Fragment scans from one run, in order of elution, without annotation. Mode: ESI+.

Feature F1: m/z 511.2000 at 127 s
big peaks: 184.0729,511.1974,455.1341
mid-size peaks: 493.3474,185.0761,104.1067,473.1457
small peaks: 328.2927,124.9992,105.1100,86.0965,492.3387

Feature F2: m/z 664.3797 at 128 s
big peaks: 647.3579,184.0721
mid-size peaks: 517.2230,535.2281,621.4144
small peaks: 524.3698,527.2963,647.2168,535.8482,295.1170,632.3776,535.2446,536.3353,591.2997,604.3098,265.1048,185.0818,531.2669,647.3950,381.1614,267.1751,105.0697

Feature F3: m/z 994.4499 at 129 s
big peaks: 433.1528,489.2144
mid-size peaks: 994.4470,506.2411,977.4238,865.2971,377.0905,921.3572

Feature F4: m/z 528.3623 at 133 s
big peaks: 511.1908,186.0750,185.0752,184.0731
mid-size peaks: 187.0786,469.2966,510.3670,472.1139,104.1076,188.0839
small peaks: 510.1611,469.2529,493.3478,469.2751,329.2000,511.4275,471.1166,89.0598,339.2943

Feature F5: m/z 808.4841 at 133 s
big peaks: 543.3448,808.4747
mid-size peaks: 546.3560,552.4340,530.3807,790.5216
small peaks: 543.8414,184.0725,551.4214,295.1935,547.3595,686.3207,296.1969,487.2960,313.2061,748.4123,562.3107

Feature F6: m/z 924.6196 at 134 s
big peaks: 394.3522,377.3269
mid-size peaks: 195.1226,546.3485,924.6078
small peaks: 531.2772,487.2751

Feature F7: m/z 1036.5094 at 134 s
big peaks: 531.2726
mid-size peaks: 548.3009,1036.5103
small peaks: 397.1999,119.0847,546.3569,547.3541

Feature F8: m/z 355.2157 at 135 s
big peaks: 295.1943
mid-size peaks: 313.2039
small peaks: 355.2148,331.2156

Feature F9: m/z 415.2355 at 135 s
big peaks: 295.1926
mid-size peaks: 313.2041,355.2156
small peaks: 373.2256,331.2151

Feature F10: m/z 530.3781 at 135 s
big peaks: 530.3787
mid-size peaks: 471.3051,341.3043
small peaks: 347.3123,274.2712,131.0067

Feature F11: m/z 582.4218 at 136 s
big peaks: 524.3687
mid-size peaks: 184.0719,582.4235
small peaks: 506.3568

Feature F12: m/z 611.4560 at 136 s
big peaks: 551.4337,295.1930,524.3683
mid-size peaks: 313.2033,184.0713,569.4466,611.4572,355.2152
small peaks: 331.2156

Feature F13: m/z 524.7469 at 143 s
big peaks: 506.3580,184.0732
mid-size peaks: 104.1080,341.3049,522.6946,125.0001,258.1101,447.2863
small peaks: 86.0980,166.0627,184.9621,184.8506,60.0839,185.0716

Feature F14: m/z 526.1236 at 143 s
big peaks: 184.0739,508.3666
mid-size peaks: 185.0766,104.1081,186.0779,507.3639
small peaks: 105.1112,124.9999,343.3118,86.0980,342.3096

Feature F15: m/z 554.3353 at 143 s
big peaks: 537.1870,554.3350,377.0941
mid-size peaks: 321.0272,184.0735,371.1124,433.1604,355.0641,546.3411
small peaks: 134.1337,497.3300,487.2781,433.1463,162.9461,481.1213,481.1406,377.1214,297.0850

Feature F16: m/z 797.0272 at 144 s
big peaks: 797.0385,546.3513,524.3711
mid-size peaks: 487.2790
small peaks: 506.3598,104.1076,184.0751

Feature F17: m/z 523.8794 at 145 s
big peaks: 184.0741,506.3608
mid-size peaks: 104.1086,341.3057
small peaks: 125.0003,86.0982,258.1102,447.2882

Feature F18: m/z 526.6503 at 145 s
big peaks: 184.0739,508.3668
mid-size peaks: 185.0769,186.0781,104.1085,105.1112
small peaks: 125.0004,524.6923,343.3120,86.0979,449.2940,506.3593

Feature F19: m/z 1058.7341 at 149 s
big peaks: 1058.7189
mid-size peaks: 1047.7292
small peaks: 524.3708,546.3525,1048.7412,797.0412,506.3636,538.3848,525.3759,1055.2998,104.1077

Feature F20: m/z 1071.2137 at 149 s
big peaks: 547.3542,546.3516,1071.2128
mid-size peaks: 487.2771,488.2777,548.3557,1069.7079,806.0230,524.3637
small peaks: 805.5408,104.1072,805.0547,489.2793,805.5135,1068.2979,1047.7623,805.0146,488.3086

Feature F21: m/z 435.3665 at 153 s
big peaks: 435.3653,239.1502
mid-size peaks: 133.0865,400.3356,375.2063,184.0697,89.0615,399.3306
small peaks: 331.1743,382.3299,315.0020,195.1213,177.1156,146.1054,274.9720

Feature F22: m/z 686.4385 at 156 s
big peaks: 686.4371
mid-size peaks: 581.2397,525.1805,637.3047,184.0745,469.1182,393.0880
small peaks: 337.0248,627.3269,669.3124,663.3315,626.3129,684.2111,669.3400,579.3952,503.3548,582.8203,413.0493,449.1453,656.3298,645.3328,637.3411

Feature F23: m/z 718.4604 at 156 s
big peaks: 718.4644
mid-size peaks: 660.2855,184.0739,659.2862
small peaks: 688.3414,679.8010,700.4352,700.4547,697.3099,659.3148,716.1279,701.4404,665.3492

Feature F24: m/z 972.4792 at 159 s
big peaks: 637.3035
mid-size peaks: 654.3307,581.2424,972.4811
small peaks: 638.3121,525.1798

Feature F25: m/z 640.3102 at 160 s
big peaks: 640.3104
mid-size peaks: 584.2497,583.2485
small peaks: 528.1851,527.1794,339.0304,394.0926,623.3193,471.1251,395.0920,338.0323,582.2471

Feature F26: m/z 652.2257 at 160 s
big peaks: 635.2850,184.0732
mid-size peaks: 635.3127
small peaks: 650.3563,637.3099,185.0783,186.0782

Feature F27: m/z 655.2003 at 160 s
big peaks: 638.3053
mid-size peaks: 582.2435,637.3031,581.2404,526.1824
small peaks: 525.1791,393.0863,639.9606,337.0240,394.0910

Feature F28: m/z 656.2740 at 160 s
big peaks: 639.3091
mid-size peaks: 583.2476,582.2455,638.3087
small peaks: 527.1856,526.1827

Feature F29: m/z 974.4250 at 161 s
big peaks: 638.3081,637.3041,639.3104
mid-size peaks: 655.3332,640.3134,654.3289,656.3350,582.2436,581.2424
small peaks: 583.2468,657.3348

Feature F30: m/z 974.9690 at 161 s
big peaks: 637.3030,974.9605,638.3047,659.2869
mid-size peaks: 639.3094,640.3105,654.3292,581.2415,655.3347,656.3358,582.2464
small peaks: 583.2473,641.3168,657.3408,966.4462

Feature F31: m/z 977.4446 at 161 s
big peaks: 659.2837,977.4321
small peaks: 637.3105,660.2848,664.4152,638.3082,639.3202,661.2916

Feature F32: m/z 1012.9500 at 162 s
big peaks: 974.4221
mid-size peaks: 1012.9473,974.9286,637.3022
small peaks: 376.3167,735.2666

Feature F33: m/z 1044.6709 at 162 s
big peaks: 408.3682
mid-size peaks: 391.3410,637.3043,974.9265,984.5195,195.1223,654.3301
small peaks: 975.9286,975.4344,1014.4476,581.2455,974.4261,976.4219

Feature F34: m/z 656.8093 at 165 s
big peaks: 639.3110
mid-size peaks: 583.2486,582.2452
small peaks: 527.1851,637.3048,640.3133,526.1812,581.2424,638.3074

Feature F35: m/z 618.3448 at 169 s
big peaks: 88.1137
mid-size peaks: 531.2735
small peaks: 119.0856,88.0773

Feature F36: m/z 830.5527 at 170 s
big peaks: 830.5513
mid-size peaks: 812.5406,184.0735
small peaks: 794.5276,712.4533,776.5140,531.2742,532.2745,634.4064,496.3383

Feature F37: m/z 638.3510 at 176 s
big peaks: 638.3542,621.3111,582.2484
mid-size peaks: 509.1828,581.2307,576.3362,526.1868,565.2466,525.1708
small peaks: 184.0736,482.3199,393.0865,100.1132,520.3002,539.2543,470.1155,594.3395,394.0938,576.3602,223.0549,551.3693,159.0774

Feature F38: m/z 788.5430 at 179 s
big peaks: 788.5382
mid-size peaks: 184.0747,770.5344
small peaks: 728.4718,656.3340,605.4254,533.2834,656.3096,771.4143,185.0648,728.4926,688.4639,258.2810

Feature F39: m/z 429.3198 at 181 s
big peaks: 429.3214
mid-size peaks: 383.3354,411.3351,387.2089,267.2665,411.2978,369.1995,369.3188,184.0728,309.0460
small peaks: 57.0722,85.0295,249.2567

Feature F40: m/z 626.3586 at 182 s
big peaks: 626.3578
mid-size peaks: 88.1132
small peaks: 531.2726,506.2876

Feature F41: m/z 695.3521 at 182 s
big peaks: 695.3497
small peaks: 184.0760,59.0648,635.2066,580.5357

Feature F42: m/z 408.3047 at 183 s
big peaks: 149.0234,391.2833
mid-size peaks: 408.3079,250.1800,221.1732,266.1724,391.3506,167.0357,195.1241
small peaks: 406.2886,279.1555,178.1156,81.0199,249.1864,220.1643,89.0646,373.3061,150.0837,362.2829,250.1976,222.1886,192.1350

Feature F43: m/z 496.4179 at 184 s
big peaks: 496.4191,184.0741
mid-size peaks: 283.1761,478.3281,104.1064,479.3874,177.1103,313.2748
small peaks: 399.2838,494.7770,133.0846,125.0033,479.4020,461.3697,265.2474,258.1017,89.0591,86.0975,166.0655

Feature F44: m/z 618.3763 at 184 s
big peaks: 618.3797,88.1134
mid-size peaks: 531.2761
small peaks: 88.0788,119.0846,184.0705

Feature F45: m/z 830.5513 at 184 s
big peaks: 830.5535
mid-size peaks: 812.5407,184.0730
small peaks: 531.2759,794.5325,712.4503,827.8678,548.2967

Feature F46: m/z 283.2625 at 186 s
big peaks: 114.9613,265.2549,283.2617
mid-size peaks: 247.2391,102.9684,162.9986,135.1189,120.9865,162.9870,227.1010,57.0719,227.0899,69.0722
small peaks: 171.0220,121.1171,67.0559,60.9651,107.0881,95.0884,181.0375,79.0564,111.1191

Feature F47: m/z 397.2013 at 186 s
big peaks: 397.2004,119.0860,256.9611
mid-size peaks: 150.0251,380.2247,149.0204,276.9760,149.0342
small peaks: 81.0734,380.2038,379.3009,362.3135,129.0562,120.0755,250.0893,263.1165,263.1321

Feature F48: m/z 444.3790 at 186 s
big peaks: 444.3786,59.0637
mid-size peaks: 324.2253,342.2384,323.2239
small peaks: 341.2504,384.2490,310.2065,402.2541,401.2640,102.1287,69.0751,133.0911,427.3289,384.3020,342.2531

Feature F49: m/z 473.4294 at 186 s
big peaks: 473.4232
mid-size peaks: 88.1122,59.0619,438.3381
small peaks: 88.0772,184.0809,195.0332,166.0639,413.1713,323.2290,340.2851

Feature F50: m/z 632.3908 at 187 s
big peaks: 632.4000
mid-size peaks: 383.3439,102.1293,597.4415,545.2727,533.2907,382.1842,528.2201,219.1740,88.1145,532.2701
small peaks: 229.0005,367.3491,367.3329,519.0112,184.0761,120.0895,119.0878

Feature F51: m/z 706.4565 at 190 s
big peaks: 706.4671
mid-size peaks: 345.2994,362.3259,327.2902,184.0733
small peaks: 253.2504,671.4760,646.4254,704.1808,653.4726,668.5110,646.4551

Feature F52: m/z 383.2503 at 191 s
big peaks: 323.2260
mid-size peaks: 383.2531,341.2351

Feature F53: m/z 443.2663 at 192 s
big peaks: 323.2263,443.2688
mid-size peaks: 309.2106,341.2371,383.2471,327.2214
small peaks: 401.2553

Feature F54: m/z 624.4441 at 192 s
big peaks: 431.3900
mid-size peaks: 165.0901,607.4172,624.4382
small peaks: 607.4482,589.4102,327.2268,606.4253,341.2449,607.2545,607.3953,185.0756,184.0727,399.3339,86.0988

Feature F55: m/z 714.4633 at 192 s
big peaks: 714.4706
mid-size peaks: 679.5663,427.3236,184.0737
small peaks: 368.2880,697.3618,369.2829,654.5471,367.2801,655.3187,370.2913,697.5705,579.5351,327.2883,369.3059,430.2929,697.5912,612.5344,599.2238,367.3032,672.5880,369.1896

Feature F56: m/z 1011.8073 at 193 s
big peaks: 1011.8109,667.5184
mid-size peaks: 727.5399
small peaks: 685.5256,309.2106,653.4995,951.7913

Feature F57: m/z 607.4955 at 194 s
big peaks: 607.4926,323.2261,341.2367
small peaks: 478.3311,219.1805,434.7613,465.2697,435.2615,479.3312,391.1751,184.0744

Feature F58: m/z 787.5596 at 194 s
big peaks: 787.5538,443.2665
mid-size peaks: 727.5377,667.5138,309.2090,383.2442
small peaks: 327.2195,653.5012,635.4914,401.2557,461.2767,769.5266

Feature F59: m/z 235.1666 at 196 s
big peaks: 235.1698
mid-size peaks: 179.1028,179.1124
small peaks: 157.0177,57.0729,156.0747,56.9717,218.1091,109.1036,57.0790,57.0335

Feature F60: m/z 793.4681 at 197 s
big peaks: 793.4770,776.4565
mid-size peaks: 219.1758,558.2791,689.4991,149.0947,340.1137,184.0737
small peaks: 673.5262,322.0981,730.4476,502.2295,615.4683,512.2715,775.5544,448.2590,449.3400,304.0849,484.2039,646.3185,620.8905,608.2565

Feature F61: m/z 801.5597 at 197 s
big peaks: 783.5289,801.5703,705.4638
mid-size peaks: 184.0746,456.7677,714.4737,765.5316,457.2739,741.4364,486.7998,765.4743,748.5494,185.0658,457.3233,783.5701,771.5198,741.5374,415.2378
small peaks: 394.2347,393.2245,367.2839,783.4693

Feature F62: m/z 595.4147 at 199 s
big peaks: 595.4158
mid-size peaks: 184.0728
small peaks: 535.3278,560.4641,185.0740,250.1945,414.9550,478.3277,577.3992,560.3906,256.9652,491.2945,458.0135,251.1322,479.3292,578.4652,367.2834,578.4041,432.9569,578.3260,504.3549,475.2770

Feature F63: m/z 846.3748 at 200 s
big peaks: 829.3464,846.3708
mid-size peaks: 828.5375,184.0734,551.2303
small peaks: 279.1235,695.2730,810.5200,397.1985,263.1281,814.5577

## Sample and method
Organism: Rattus norvegicus
Treatment: ad libitum feeding
Feeding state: Fed
Genotype: low capacity runner
Time: 52 weeks of diet
Material: plasma
Method: reversed phase LC-QTOF
Title: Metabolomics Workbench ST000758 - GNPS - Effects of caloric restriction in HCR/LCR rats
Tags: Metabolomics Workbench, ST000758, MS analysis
